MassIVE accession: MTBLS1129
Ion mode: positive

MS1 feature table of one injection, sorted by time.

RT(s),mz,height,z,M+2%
151,391.723,1.8e4,2,-
151,585.374,1.1e4,1,-
151,500.599,7.5e3,-,-
151,236.070,4.3e3,-,-
151,199.188,4.1e3,-,-
151,662.321,3.5e3,-,-
151,649.344,3.5e3,3,-
151,282.903,3.4e3,-,-
151,597.305,3.4e3,3,-
152,120.080,8.3e3,-,-
152,380.221,4.7e3,2,-
152,176.553,3.5e3,-,-
152,180.101,3.2e3,-,-
152,512.245,3.1e3,-,-
152,523.233,2.0e4,3,-
152,392.926,8.7e3,-,-
152,295.127,6.4e3,1,-
152,784.346,6.4e3,2,-
152,393.177,5.4e3,-,-
152,535.882,5.0e3,3,-
152,517.908,4.5e3,3,-
152,776.361,3.6e3,2,-
153,195.086,1.9e4,-,-
153,396.872,1.5e4,3,-
153,594.803,5.5e3,2,-
153,409.472,3.4e3,-,-
153,508.971,3.3e3,3,-
153,409.728,3.1e3,-,-
153,820.904,9.2e3,2,-
153,560.253,7.3e3,3,-
153,263.138,5.5e3,-,-
153,588.526,3.9e3,2,-
153,839.874,3.6e3,2,-
153,831.891,3.1e3,2,-
153,327.200,1.7e4,1,-
153,344.227,1.1e4,1,-
153,528.785,6.8e3,2,-
153,667.323,4.3e3,2,-
153,588.774,4.3e3,2,-
153,130.158,3.7e3,-,-
154,481.222,9.6e3,2,-
154,464.844,3.6e3,-,-
154,519.249,9.7e3,2,-
154,147.090,4.6e3,-,-
154,580.801,3.7e3,-,-
154,653.332,3.1e3,1,-
155,378.157,8.0e3,3,-
155,566.733,5.2e3,2,-
155,463.909,1.1e4,3,-
155,491.751,7.1e3,2,-
155,450.762,4.8e3,2,-
155,695.360,4.8e3,2,-
155,526.294,4.8e3,-,-
155,381.225,3.5e3,-,-
155,358.197,7.2e3,-,-
155,559.354,7.1e3,1,-
155,527.287,6.0e3,-,-
155,527.042,5.8e3,2,-
155,526.043,4.9e3,2,-
155,472.283,4.3e3,-,-
155,282.907,3.4e3,-,-
156,702.378,3.8e3,3,-
156,246.170,1.9e4,1,-
156,583.280,7.5e3,2,-
156,471.594,4.1e3,3,-
156,456.235,6.9e3,-,-
156,480.774,4.7e3,-,-
156,554.757,4.1e3,2,-
156,710.221,1.4e4,-,-
156,770.734,1.2e4,-,-
156,660.920,1.2e4,-,-
156,770.570,9.4e3,3,-
156,661.058,8.4e3,-,-
156,710.364,8.1e3,-,-
156,771.070,7.6e3,-,-
156,679.069,6.7e3,-,-
156,792.080,6.3e3,3,-
156,578.430,5.8e3,-,-
156,661.207,5.2e3,-,-
156,924.680,5.2e3,-,-
156,578.178,5.1e3,-,-
156,660.491,4.9e3,-,-
156,578.556,4.6e3,-,-
156,924.879,4.1e3,-,-
156,460.119,3.9e3,-,-
156,770.405,3.7e3,1,-
156,834.412,3.4e3,-,-
156,925.078,3.3e3,-,-
157,709.937,1.8e4,-,-
157,710.079,1.6e4,-,-
157,660.775,1.3e4,-,-
157,709.794,1.2e4,-,-
157,671.779,1.1e4,2,-
157,660.628,9.8e3,-,-
157,827.921,9.6e3,3,-
157,828.423,9.2e3,-,-
157,621.324,6.9e3,-,-
157,679.212,6.5e3,-,-
157,578.304,6.3e3,-,-
157,710.506,5.8e3,-,-
157,679.356,5.7e3,-,-
157,621.451,5.4e3,-,-
157,709.650,5.3e3,1,-
157,993.505,5.2e3,-,-
157,621.194,5.2e3,2,-
157,791.909,5.1e3,3,-
157,993.707,4.7e3,-,-
157,621.571,4.3e3,-,-
157,993.907,3.7e3,-,-
157,827.755,3.7e3,-,-
157,690.751,3.6e3,2,-
157,828.757,3.6e3,-,-
157,993.305,3.4e3,-,-
157,671.064,3.4e3,-,-
157,389.226,3.4e3,3,-
157,448.188,2.1e4,3,-
157,828.085,1.4e4,-,-
157,399.522,1.2e4,3,-
157,516.289,1.1e4,2,-
157,678.923,5.4e3,-,-
157,460.839,5.3e3,3,-
157,282.903,3.6e3,-,-
157,670.918,3.4e3,-,-
157,608.306,5.7e3,2,-
157,745.416,5.7e3,1,-
157,229.133,5.2e3,-,-
157,220.023,3.9e3,-,-
157,598.783,3.3e3,2,-
157,373.216,3.3e3,-,-
158,442.590,1.2e4,3,-
158,456.767,6.5e3,2,-
158,664.369,5.1e3,3,-
158,663.379,4.1e3,-,-
158,177.137,3.8e3,-,-
158,299.894,3.7e3,-,-
158,575.339,5.4e3,2,-
158,498.780,5.4e3,-,-
158,498.528,5.1e3,2,-
158,448.235,1.1e4,2,-
158,383.894,6.7e3,3,-
158,320.123,5.3e3,-,-
158,343.232,4.6e3,-,-
158,467.210,3.2e3,-,-
159,733.846,3.7e3,2,-
159,190.089,7.6e3,-,-
159,366.901,3.3e3,3,-
159,505.797,4.1e3,2,-
160,393.209,1.5e4,-,-
160,371.225,8.2e3,1,-
160,392.197,3.8e3,-,-
160,522.264,3.3e3,3,-
160,236.073,3.1e3,-,-
160,388.253,1.6e4,1,-
160,362.185,7.3e3,2,-
160,593.710,6.0e3,-,-
160,391.945,4.3e3,2,-
160,432.531,3.7e3,3,-
160,494.269,6.6e3,2,-
160,594.309,5.9e3,-,-
160,398.730,5.3e3,2,-
160,282.907,4.1e3,-,-
160,495.094,3.5e3,-,-
160,495.258,3.4e3,-,-
161,593.905,8.6e3,-,-
161,194.150,6.3e3,-,-
161,699.106,5.4e3,2,-
161,695.992,4.6e3,3,-
161,411.220,3.9e3,-,-
161,742.129,3.5e3,-,-
161,599.393,3.4e3,-,-
161,571.099,3.1e3,-,-
161,699.359,7.1e3,2,-
161,494.020,6.0e3,2,-
161,658.351,3.6e3,-,-
161,129.978,3.1e3,-,-
161,272.183,1.2e4,-,-
161,377.145,6.7e3,1,-
161,399.126,4.8e3,-,-
161,336.191,4.2e3,-,-
161,282.903,3.6e3,-,-
161,814.918,2.1e4,2,-
161,417.449,1.8e4,2,-
161,556.266,1.6e4,3,-
161,417.701,1.5e4,-,-
161,215.125,1.2e4,-,-
161,605.310,6.0e3,2,-
161,606.840,5.9e3,2,-
161,833.894,5.6e3,2,-
161,672.348,5.5e3,2,-
161,433.194,4.3e3,3,-
161,387.158,4.1e3,-,-
161,627.296,3.1e3,2,-
162,617.362,1.8e4,1,10
162,409.216,7.6e3,2,-
162,537.613,7.0e3,3,-
162,556.931,6.4e3,3,-
162,672.354,5.9e3,2,-
162,450.248,5.0e3,-,-
162,328.157,4.0e3,-,-
162,568.913,3.7e3,3,-
